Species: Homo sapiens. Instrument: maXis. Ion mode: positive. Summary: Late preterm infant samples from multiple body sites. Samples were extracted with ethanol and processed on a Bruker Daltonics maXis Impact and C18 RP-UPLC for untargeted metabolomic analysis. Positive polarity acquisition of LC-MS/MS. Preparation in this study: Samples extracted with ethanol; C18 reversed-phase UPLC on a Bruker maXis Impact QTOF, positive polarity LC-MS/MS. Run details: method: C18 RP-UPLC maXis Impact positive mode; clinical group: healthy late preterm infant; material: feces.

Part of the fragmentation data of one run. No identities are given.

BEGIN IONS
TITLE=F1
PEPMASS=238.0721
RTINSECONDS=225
77.0442 10
95.0561 20
105.0409 100
105.0754 9
106.0433 11
133.1091 8
149.0690 28
150.9949 51
163.0874 8
169.0061 22
195.0225 12
213.0006 19
215.0359 6
231.0129 6
END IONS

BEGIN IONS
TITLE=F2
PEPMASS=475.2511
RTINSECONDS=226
130.0732 10
183.1046 18
184.0879 50
188.0832 11
223.0900 7
229.1125 100
230.1158 15
233.0953 8
237.1080 11
263.1427 7
265.1603 8
267.1738 8
279.1566 26
297.1694 26
END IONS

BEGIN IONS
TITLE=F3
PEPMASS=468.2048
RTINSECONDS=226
105.0402 65
170.0705 23
229.0601 19
233.0946 28
258.0986 36
261.1287 51
267.0718 21
267.1089 22
273.0888 20
279.1574 25
282.1202 28
285.0814 21
363.1536 100
363.6550 47
END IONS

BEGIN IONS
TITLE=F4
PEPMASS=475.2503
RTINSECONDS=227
130.0735 11
183.1043 19
184.0879 41
185.0918 9
188.0835 11
229.1122 100
230.1161 14
233.0938 20
263.1445 12
265.1593 18
267.1374 33
267.1734 13
279.1571 9
297.1729 9
END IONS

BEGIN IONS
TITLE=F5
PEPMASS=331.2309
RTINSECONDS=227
105.0408 47
106.0443 5
149.0691 97
150.0723 14
163.0391 6
179.0128 8
197.0253 6
215.0367 15
230.0846 14
255.1295 25
267.0699 5
285.0829 11
329.2145 7
331.2313 100
END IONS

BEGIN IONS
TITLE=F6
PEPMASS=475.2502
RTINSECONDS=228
130.0735 12
183.1035 19
184.0875 50
185.0921 8
188.0824 9
229.1120 100
230.1143 15
233.0931 15
257.1092 6
265.1570 13
267.1374 21
267.1737 7
472.2885 26
472.7917 16
END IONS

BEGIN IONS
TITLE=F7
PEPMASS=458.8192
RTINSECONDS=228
87.0493 13
89.0662 89
102.0742 27
105.0402 12
124.0869 12
133.0943 100
149.0693 18
177.1230 42
233.0937 79
234.0970 12
247.0744 18
249.1632 10
251.1796 37
285.0829 10
END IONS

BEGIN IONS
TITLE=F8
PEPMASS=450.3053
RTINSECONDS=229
73.0337 20
87.0496 11
89.0658 100
102.0753 22
105.0404 15
124.0884 26
133.0940 70
134.0977 9
149.0689 16
177.1245 23
197.0261 9
215.0364 10
233.0922 28
237.1243 12
END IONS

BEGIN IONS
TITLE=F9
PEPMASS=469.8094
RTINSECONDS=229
89.0655 91
102.0743 13
124.0898 13
133.0948 100
144.0857 17
149.0687 16
177.1240 49
233.0908 23
240.1266 12
261.1272 37
277.1149 22
467.2620 20
467.2928 35
468.2985 14
END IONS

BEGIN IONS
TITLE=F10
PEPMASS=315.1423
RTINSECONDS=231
92.0564 3
105.0403 35
108.0512 4
149.0690 100
150.0721 7
156.0866 13
158.0178 4
END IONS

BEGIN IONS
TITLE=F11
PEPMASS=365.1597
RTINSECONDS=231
105.0404 17
149.0199 19
149.0686 14
179.0123 37
197.0233 58
209.0833 12
215.0359 100
251.1402 42
267.0697 19
285.0813 25
321.0359 13
349.2210 28
363.2005 13
365.1605 38
END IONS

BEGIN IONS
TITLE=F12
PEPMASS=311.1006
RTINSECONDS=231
92.0554 22
108.0510 36
127.0580 4
141.0618 4
154.0707 11
155.0782 8
156.0210 40
156.0865 100
157.0893 6
173.0690 7
218.0371 8
230.0943 5
245.1186 12
311.1007 19
END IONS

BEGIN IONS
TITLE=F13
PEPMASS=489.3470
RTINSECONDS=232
89.0651 66
102.0739 22
133.0931 100
144.0860 23
177.1229 40
215.0362 15
221.1518 18
229.1137 12
233.0949 14
277.1210 16
281.1514 14
281.1879 18
385.0757 12
469.2777 11
END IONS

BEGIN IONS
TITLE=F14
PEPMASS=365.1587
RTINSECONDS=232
105.0399 16
110.0775 15
149.0673 17
160.9995 12
179.0133 26
197.0234 64
209.0815 14
215.0368 100
251.1410 45
267.0712 15
285.0817 22
349.2167 28
363.2007 15
365.1591 37
END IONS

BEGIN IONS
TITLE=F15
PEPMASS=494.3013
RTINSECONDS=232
89.0655 16
133.0936 20
144.0860 11
149.0689 7
177.1207 6
215.0344 12
233.0920 7
267.0721 11
281.1919 6
285.0818 17
491.2935 32
491.7978 22
492.2944 14
494.3011 100
END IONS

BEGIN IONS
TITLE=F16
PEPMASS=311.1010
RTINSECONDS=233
92.0554 23
108.0511 39
127.0579 4
141.0620 4
154.0708 12
155.0784 8
156.0213 39
156.0866 100
157.0890 6
173.0694 7
218.0367 8
230.0950 4
245.1189 10
311.1014 16
END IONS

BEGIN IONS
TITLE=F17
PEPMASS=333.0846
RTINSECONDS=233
105.0402 28
109.1072 5
149.0688 100
150.0722 10
197.0266 3
215.0368 7
227.1327 3
230.0848 4
241.1119 8
255.1288 18
283.1288 4
END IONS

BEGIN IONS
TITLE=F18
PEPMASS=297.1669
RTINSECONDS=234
105.0401 22
149.0679 7
161.0006 11
179.0134 52
197.0244 76
211.0872 35
215.0360 100
216.0406 7
225.1058 8
233.0463 8
237.1079 7
255.1280 10
285.0835 7
295.1690 9
END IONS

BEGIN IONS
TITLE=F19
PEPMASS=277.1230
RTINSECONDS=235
95.0541 3
95.0931 3
105.0402 10
105.0781 3
109.1080 4
121.1103 3
123.0862 6
131.0946 4
133.1096 3
137.1037 5
197.0247 4
199.0468 3
215.0366 5
277.1229 100
END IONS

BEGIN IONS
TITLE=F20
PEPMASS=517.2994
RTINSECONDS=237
89.0655 75
102.0757 20
109.1080 48
124.0888 19
127.0471 30
133.0939 78
135.1258 69
145.0603 18
151.1577 17
175.1595 42
177.1250 17
193.1712 69
211.1827 100
305.1565 53
END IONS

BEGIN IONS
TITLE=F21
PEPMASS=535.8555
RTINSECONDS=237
73.0341 8
87.0494 7
89.0657 69
102.0743 17
124.0895 14
133.0946 100
144.0865 25
155.1090 11
166.1015 11
177.1241 45
221.1548 15
240.1277 8
277.1204 6
325.1487 8
END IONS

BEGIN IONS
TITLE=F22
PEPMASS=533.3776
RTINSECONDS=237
89.0654 76
102.0751 15
124.0896 9
133.0943 100
144.0863 25
155.1089 13
166.1001 9
177.1242 55
221.1521 18
233.0920 10
277.1241 11
305.1564 12
321.1879 16
325.1487 10
END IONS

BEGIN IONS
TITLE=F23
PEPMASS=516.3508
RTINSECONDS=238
89.0654 19
109.1072 14
133.0952 21
135.1267 15
175.1605 10
193.1708 19
211.1832 26
233.0964 19
277.1156 13
305.1567 100
306.1616 21
307.1721 9
462.2981 11
513.2964 10
END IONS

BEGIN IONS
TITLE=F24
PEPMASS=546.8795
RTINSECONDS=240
87.0497 3
89.0661 18
102.0744 4
124.0879 3
133.0945 26
177.1241 11
221.1528 4
233.0939 17
337.1271 100
338.1304 17
END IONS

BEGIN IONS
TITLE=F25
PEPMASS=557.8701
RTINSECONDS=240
89.0657 70
102.0741 17
124.0883 22
133.0941 100
144.0880 15
149.0684 16
155.1113 12
177.1235 43
221.1530 17
233.0936 15
277.1142 14
347.2004 12
349.1849 15
349.2211 13
END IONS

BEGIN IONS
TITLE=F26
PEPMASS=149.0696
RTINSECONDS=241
77.0443 24
95.0553 30
105.0416 100
106.0447 10
149.0693 13
END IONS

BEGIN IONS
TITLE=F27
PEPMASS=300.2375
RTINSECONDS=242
69.0749 7
85.0342 100
95.0917 5
105.0408 9
111.1238 6
121.1119 4
139.1204 14
144.1115 14
149.0703 9
171.0757 5
215.0352 4
241.1594 15
247.1021 4
300.2363 16
END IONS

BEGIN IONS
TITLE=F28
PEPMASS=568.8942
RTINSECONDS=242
80.0604 9
89.0661 70
102.0743 25
124.0892 8
127.0491 6
131.0786 7
133.0949 100
144.0883 7
155.1090 17
177.1223 42
184.0858 19
221.1522 10
337.1275 6
567.3451 26
END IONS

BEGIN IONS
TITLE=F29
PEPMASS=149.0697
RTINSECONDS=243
77.0447 26
95.0556 30
105.0414 100
106.0441 9
149.0694 14
END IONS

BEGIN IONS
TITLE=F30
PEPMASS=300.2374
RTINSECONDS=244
85.0348 54
95.0669 8
105.0406 41
106.0443 7
109.0715 7
121.1090 7
139.1201 15
149.0698 100
150.0743 18
159.1291 7
215.0378 7
247.1040 8
285.0897 7
300.2389 12
END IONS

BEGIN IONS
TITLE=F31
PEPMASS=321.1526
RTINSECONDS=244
105.0417 4
119.0952 5
123.0490 4
125.1046 5
135.0889 6
149.0706 5
159.1301 3
217.0894 4
277.2098 4
288.2171 4
305.2438 4
319.1709 7
319.2173 4
321.1523 100
END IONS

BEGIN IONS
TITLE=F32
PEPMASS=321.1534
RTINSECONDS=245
93.0753 12
105.0416 20
107.0922 11
131.0941 9
149.1064 9
153.0991 10
181.0501 9
215.0365 21
259.1165 10
285.0858 10
319.1761 16
321.1535 100
END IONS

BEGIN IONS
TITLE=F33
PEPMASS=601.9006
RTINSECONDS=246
80.0601 9
87.0510 12
89.0663 80
102.0754 19
124.0889 20
133.0950 100
155.1108 8
166.1006 9
177.1240 34
289.1608 8
337.1291 14
365.1635 9
391.2001 9
407.0832 18
END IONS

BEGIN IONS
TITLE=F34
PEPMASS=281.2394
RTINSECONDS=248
151.1322 3
152.1399 14
165.1485 7
235.2310 21
263.2278 100
264.2305 15
281.2392 61
END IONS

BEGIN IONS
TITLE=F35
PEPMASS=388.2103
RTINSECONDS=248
130.0732 31
131.0750 3
146.0691 7
156.0899 13
159.1005 5
168.0904 3
183.1018 31
184.0863 100
185.0896 13
185.1174 4
188.0821 7
211.0997 5
229.1113 48
230.1141 8
END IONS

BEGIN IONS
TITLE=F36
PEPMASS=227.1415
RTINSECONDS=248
79.0607 21
91.0589 12
93.0762 25
95.0550 11
95.0915 26
105.0404 100
107.0916 19
117.0767 12
133.1099 11
135.1244 29
145.1093 32
149.0686 75
150.0739 11
163.1208 34
END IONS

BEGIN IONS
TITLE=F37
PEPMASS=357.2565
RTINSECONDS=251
84.0855 100
85.0885 8
105.0388 11
129.1086 15
130.0923 88
131.0947 9
133.1073 10
147.1224 39
163.0840 21
193.1318 10
275.2265 20
293.2365 25
321.2350 8
357.2579 12
END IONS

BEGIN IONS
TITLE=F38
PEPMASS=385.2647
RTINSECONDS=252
116.0765 36
131.0922 36
145.1095 31
147.1251 39
157.1087 37
158.1006 31
159.1239 37
175.1254 100
184.0842 31
211.1603 49
335.2544 35
353.2655 81
371.2761 34
385.2669 91
END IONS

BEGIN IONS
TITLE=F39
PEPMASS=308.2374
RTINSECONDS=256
107.0915 4
122.0656 6
123.0843 5
127.1187 6
133.1074 4
136.0819 13
137.0900 5
149.1046 7
179.1398 11
192.1476 6
262.2256 14
290.2261 67
291.2299 19
308.2371 100
END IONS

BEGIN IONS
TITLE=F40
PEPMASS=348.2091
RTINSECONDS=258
110.0758 17
123.0852 4
125.1018 3
136.0560 6
193.1673 4
302.2004 100
303.2048 15
348.2083 18
END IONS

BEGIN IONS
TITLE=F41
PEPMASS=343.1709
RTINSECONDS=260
81.0739 6
95.0536 7
97.0699 8
105.0378 100
105.0757 12
107.0914 8
123.0864 11
131.0912 7
135.0861 8
147.1251 8
149.1045 11
151.1200 8
155.1132 7
163.0830 89
END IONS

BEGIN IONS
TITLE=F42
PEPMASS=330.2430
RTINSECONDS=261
105.0384 26
125.0646 9
127.1173 6
149.0665 100
150.0695 5
163.1190 5
181.1313 4
191.1159 6
209.1266 26
END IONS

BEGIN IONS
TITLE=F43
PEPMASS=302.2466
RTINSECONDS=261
81.0749 3
85.0327 100
97.0717 3
105.0402 6
107.0879 3
109.1044 4
123.1218 4
144.1094 15
159.1438 6
243.1709 22
244.1736 4
247.1008 5
269.0972 3
302.2472 27
END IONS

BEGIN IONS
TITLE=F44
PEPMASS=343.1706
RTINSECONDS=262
105.0379 95
105.0737 7
106.0415 9
109.0711 6
119.0913 7
123.0881 11
125.1036 7
131.0921 14
147.1241 7
149.1032 24
163.0823 100
164.0862 8
167.1173 7
193.1335 7
END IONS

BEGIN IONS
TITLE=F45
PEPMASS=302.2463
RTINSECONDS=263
85.0324 100
105.0378 13
105.0749 4
107.0918 3
109.0668 4
121.0661 4
144.1084 11
165.0981 3
213.0565 3
243.1709 12
269.0912 4
302.2460 19
END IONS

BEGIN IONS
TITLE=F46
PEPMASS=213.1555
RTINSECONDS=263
77.0423 6
95.0532 11
105.0387 100
106.0417 8
149.0662 39
150.0703 7
END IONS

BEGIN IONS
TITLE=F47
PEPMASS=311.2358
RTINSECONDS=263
85.0323 9
95.0536 10
105.0388 47
107.0906 7
121.0702 6
125.0652 8
125.1030 8
133.1081 9
135.0862 6
149.0661 100
149.1029 7
151.1205 5
163.1185 10
209.1284 11
END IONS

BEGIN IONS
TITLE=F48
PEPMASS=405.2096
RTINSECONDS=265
105.0739 19
107.0906 32
110.0762 23
123.0849 14
125.1014 18
131.0903 54
149.1031 100
151.0816 15
189.1195 15
199.1060 27
217.1520 16
227.1369 38
387.2201 15
405.2063 73
END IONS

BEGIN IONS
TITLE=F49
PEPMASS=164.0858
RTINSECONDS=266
77.0425 18
95.0534 30
105.0395 100
106.0428 8
END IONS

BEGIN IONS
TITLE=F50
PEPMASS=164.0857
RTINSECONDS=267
77.0423 22
95.0531 33
105.0395 100
106.0421 9
END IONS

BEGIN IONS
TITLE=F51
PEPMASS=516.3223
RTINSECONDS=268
126.0268 31
145.1075 11
159.1239 9
199.1553 15
208.0724 19
209.1411 18
213.1724 13
227.1538 22
261.1204 16
319.2560 20
337.2683 60
338.2725 19
462.2884 100
463.2914 34
END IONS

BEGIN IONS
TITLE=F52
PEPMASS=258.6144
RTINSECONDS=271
77.0426 3
95.0529 5
105.0380 100
106.0416 10
133.0222 3
160.9970 10
163.0823 39
164.0854 5
179.0086 23
197.0206 41
198.0239 4
215.0318 57
216.0353 6
233.0433 3
END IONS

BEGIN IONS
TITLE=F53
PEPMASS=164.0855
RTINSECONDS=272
77.0423 20
95.0532 28
105.0391 100
106.0429 7
END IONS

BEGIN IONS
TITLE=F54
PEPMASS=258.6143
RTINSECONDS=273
95.0533 6
105.0380 100
106.0412 10
160.9981 12
163.0823 36
164.0865 5
179.0092 24
197.0206 45
198.0231 3
211.0371 4
215.0318 65
216.0351 5
229.0486 4
233.0431 4
END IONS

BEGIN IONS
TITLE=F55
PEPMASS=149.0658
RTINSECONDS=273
77.0432 18
95.0527 25
105.0397 100
106.0418 9
149.0652 16
END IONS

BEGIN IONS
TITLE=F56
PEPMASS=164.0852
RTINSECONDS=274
77.0423 23
95.0529 30
105.0392 100
106.0422 8
END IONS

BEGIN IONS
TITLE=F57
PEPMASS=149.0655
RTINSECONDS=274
77.0417 24
95.0532 32
105.0398 100
106.0416 6
149.0656 16
END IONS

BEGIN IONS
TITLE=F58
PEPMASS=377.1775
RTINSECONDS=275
105.0375 34
160.9977 7
179.0083 16
191.0670 10
197.0196 31
197.0918 9
209.0767 14
215.0312 51
216.0342 4
258.1121 100
259.1139 7
295.0969 24
313.1077 27
314.1132 4
END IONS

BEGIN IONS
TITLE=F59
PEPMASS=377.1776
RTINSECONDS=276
105.0376 26
160.9981 7
179.0090 21
191.0674 10
197.0202 44
197.0915 20
206.0970 8
209.0773 12
215.0314 68
255.0644 5
258.1126 100
277.0869 7
295.0978 39
313.1094 27
END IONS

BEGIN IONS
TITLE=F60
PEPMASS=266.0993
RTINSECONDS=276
105.0383 58
106.0389 9
126.9895 10
137.0021 8
148.9959 18
150.9901 100
169.0012 56
191.0231 8
194.9817 9
209.0334 28
212.9940 35
215.0326 10
231.0051 10
253.0255 41
END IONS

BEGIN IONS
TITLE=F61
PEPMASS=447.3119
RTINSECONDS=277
105.0392 4
123.0862 3
125.1011 2
149.0648 2
163.0814 14
171.1103 2
197.0208 3
215.0307 2
227.1371 6
239.1375 4
245.1505 2
302.1990 14
330.2006 2
447.3121 100
END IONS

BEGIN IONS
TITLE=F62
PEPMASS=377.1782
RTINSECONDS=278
105.0379 23
145.0759 10
160.9979 11
179.0092 22
191.0666 10
197.0203 41
197.0917 21
206.0971 13
209.0780 10
215.0318 63
258.1126 100
277.0874 10
295.0981 51
313.1093 28
END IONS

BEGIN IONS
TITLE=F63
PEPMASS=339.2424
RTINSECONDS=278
84.0848 35
105.0382 9
138.1335 10
150.0981 17
163.0910 13
164.1021 17
165.1081 18
248.2113 33
250.1906 14
258.1966 15
275.2235 85
276.2283 11
293.2348 100
294.2367 15
END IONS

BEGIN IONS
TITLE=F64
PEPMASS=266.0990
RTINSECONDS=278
105.0372 48
126.9878 8
130.9839 10
148.9948 23
150.9905 100
163.0809 9
169.0013 53
187.0139 8
191.0239 13
194.9821 10
209.0373 22
212.9935 34
231.0061 15
253.0261 34
END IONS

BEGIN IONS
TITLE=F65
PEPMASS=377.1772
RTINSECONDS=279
105.0378 29
145.0762 9
160.9977 10
179.0084 23
191.0668 12
197.0197 44
197.0910 24
206.0962 13
209.0767 13
215.0309 70
258.1116 100
277.0851 9
295.0968 56
313.1086 30
END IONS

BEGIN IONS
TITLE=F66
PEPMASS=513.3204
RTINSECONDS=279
85.0320 30
119.0902 9
130.0909 26
131.0933 5
133.1053 8
144.1072 28
148.1028 8
183.0722 9
189.1714 10
203.1868 8
231.1845 6
261.1189 12
333.2186 22
513.3199 100
END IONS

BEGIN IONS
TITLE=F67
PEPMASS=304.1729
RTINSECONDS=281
105.0377 45
160.9963 22
179.0078 37
191.0656 15
197.0187 73
213.0895 14
215.0294 100
229.0818 19
231.0983 25
247.0938 32
251.1033 19
269.1153 63
271.1330 15
287.1277 85
END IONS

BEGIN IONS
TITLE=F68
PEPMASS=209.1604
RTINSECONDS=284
77.0432 7
91.0550 3
95.0523 13
105.0371 100
123.0855 4
133.1043 4
149.0638 57
END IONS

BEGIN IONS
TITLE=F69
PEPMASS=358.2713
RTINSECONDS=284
67.0580 9
81.0728 43
85.0315 14
95.0888 68
105.0375 65
105.0724 8
137.1364 72
144.1074 22
155.1477 40
163.0808 86
215.0299 10
299.1976 10
356.3682 17
358.2718 100
END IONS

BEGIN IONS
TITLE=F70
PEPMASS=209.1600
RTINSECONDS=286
77.0426 6
95.0528 10
105.0371 100
149.0640 43
169.0804 4
193.0813 3
END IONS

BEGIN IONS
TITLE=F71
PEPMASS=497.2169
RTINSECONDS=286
175.1162 3
259.1019 33
260.1051 3
261.1179 100
262.1219 11
317.1463 3
377.1689 5
437.1926 9
497.2155 11
END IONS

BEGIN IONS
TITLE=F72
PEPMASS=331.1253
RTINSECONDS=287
74.0629 3
105.0364 35
119.0896 3
149.0639 100
149.1010 3
150.0664 14
331.1259 42
END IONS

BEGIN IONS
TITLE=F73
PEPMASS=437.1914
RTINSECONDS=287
175.1165 12
235.1400 21
236.1435 3
317.1458 6
377.1688 18
378.1732 3
435.1766 100
435.2527 3
435.2857 4
437.1886 11
END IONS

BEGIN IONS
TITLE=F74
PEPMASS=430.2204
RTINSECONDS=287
97.1042 9
105.0374 18
107.0881 7
125.0996 20
131.0902 8
133.1051 13
149.0638 100
150.0672 10
171.1055 12
175.1169 37
189.1180 19
227.1339 33
235.1404 69
245.1451 43
END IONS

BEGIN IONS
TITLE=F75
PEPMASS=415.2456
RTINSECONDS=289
79.0576 8
83.0890 20
97.1040 60
105.0367 11
107.0881 22
125.0999 100
143.1109 8
149.0642 38
171.1060 27
175.1162 10
189.1169 38
227.1355 25
261.1161 14
415.2451 25
END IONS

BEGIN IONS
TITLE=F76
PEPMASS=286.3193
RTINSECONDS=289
69.0727 2
95.0879 1
105.0354 1
156.1797 7
157.1826 1
158.1956 17
159.1973 1
172.1739 2
174.1905 8
175.1951 1
215.0262 1
245.0771 1
286.3192 100
END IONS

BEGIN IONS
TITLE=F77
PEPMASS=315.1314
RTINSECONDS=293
105.0364 38
149.0637 100
150.0668 8
153.0733 14
181.0696 10
209.0654 64
210.0688 7
253.0928 13
END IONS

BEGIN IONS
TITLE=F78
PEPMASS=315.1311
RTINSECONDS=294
105.0360 36
149.0635 100
150.0674 9
153.0723 3
209.0648 13
253.0914 4
END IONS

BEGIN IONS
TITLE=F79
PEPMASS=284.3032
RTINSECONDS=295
95.0539 1
105.0356 1
109.1040 2
133.1049 1
156.1783 2
158.1942 15
159.2002 2
167.0300 1
170.1579 1
172.1740 15
173.1788 1
197.0185 1
215.0292 3
284.3022 100
END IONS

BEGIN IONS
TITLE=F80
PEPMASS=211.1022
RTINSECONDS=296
77.0424 4
95.0519 11
105.0363 100
106.0410 6
149.0634 45
150.0672 3
END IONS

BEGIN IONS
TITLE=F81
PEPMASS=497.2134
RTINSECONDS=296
133.1036 4
157.1029 3
175.1170 7
235.1413 5
259.1010 8
261.1168 100
262.1200 13
317.1444 5
377.1697 14
378.1691 3
437.1888 21
438.1931 6
497.2123 21
END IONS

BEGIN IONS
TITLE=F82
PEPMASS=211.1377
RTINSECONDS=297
77.0416 6
81.0715 3
95.0516 10
105.0365 100
106.0400 7
149.0629 54
150.0652 4
END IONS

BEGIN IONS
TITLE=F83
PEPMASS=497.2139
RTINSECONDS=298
133.1043 4
175.1142 5
259.0999 8
261.1164 100
262.1199 12
317.1419 3
377.1685 7
437.1888 14
438.1920 3
497.2136 14
END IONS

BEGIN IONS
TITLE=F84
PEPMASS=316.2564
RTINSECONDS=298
85.0306 100
86.0348 4
91.0564 4
105.0357 30
144.1053 15
149.0632 70
150.0662 8
155.1466 7
226.2226 3
257.1813 15
316.2558 29
END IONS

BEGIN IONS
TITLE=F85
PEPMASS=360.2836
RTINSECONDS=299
85.0305 100
86.0324 7
105.0355 54
109.1040 6
135.0478 12
144.1046 26
145.0507 13
147.1193 6
149.0623 24
163.0797 82
179.0734 16
197.0178 6
283.1976 13
360.2834 70
END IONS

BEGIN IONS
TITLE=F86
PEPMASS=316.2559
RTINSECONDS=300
85.0306 96
86.0338 3
91.0560 3
105.0358 43
106.0393 4
144.1052 9
149.0630 100
150.0664 9
155.1467 6
257.1810 9
316.2562 18
END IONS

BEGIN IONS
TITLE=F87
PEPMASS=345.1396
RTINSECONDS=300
81.0729 8
91.0556 7
105.0356 100
106.0390 11
131.0885 7
135.0460 32
149.0625 31
163.0793 87
164.0821 11
179.0744 47
193.1246 8
215.0305 7
293.2188 12
345.1403 32
END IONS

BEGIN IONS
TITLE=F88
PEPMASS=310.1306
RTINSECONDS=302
71.0158 16
95.0867 10
105.0344 13
107.0880 7
116.0189 26
118.0347 19
125.0987 7
149.0987 8
156.1773 7
165.0938 9
166.9598 100
184.9682 8
205.1255 8
291.2498 7
END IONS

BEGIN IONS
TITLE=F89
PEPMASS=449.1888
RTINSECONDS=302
125.0986 3
139.1139 2
149.0626 2
203.1317 2
227.1317 4
233.0842 3
241.1486 2
245.1433 2
259.1585 2
333.1022 18
334.1081 3
447.2443 4
447.2910 2
449.1888 100
END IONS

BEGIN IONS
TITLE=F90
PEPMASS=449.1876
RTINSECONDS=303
125.0999 2
139.1150 3
149.0632 2
189.1186 2
203.1321 2
227.1301 2
233.0821 2
241.1474 3
245.1437 4
259.1581 4
333.1017 26
334.1044 5
447.2444 2
449.1874 100
END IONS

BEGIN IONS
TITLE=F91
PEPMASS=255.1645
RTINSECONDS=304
82.9910 6
95.0868 6
105.0355 100
107.0878 5
109.0665 5
119.0515 19
121.1047 5
129.0736 5
137.0994 5
145.1031 6
149.1355 7
163.0780 34
195.1414 5
215.1218 5
END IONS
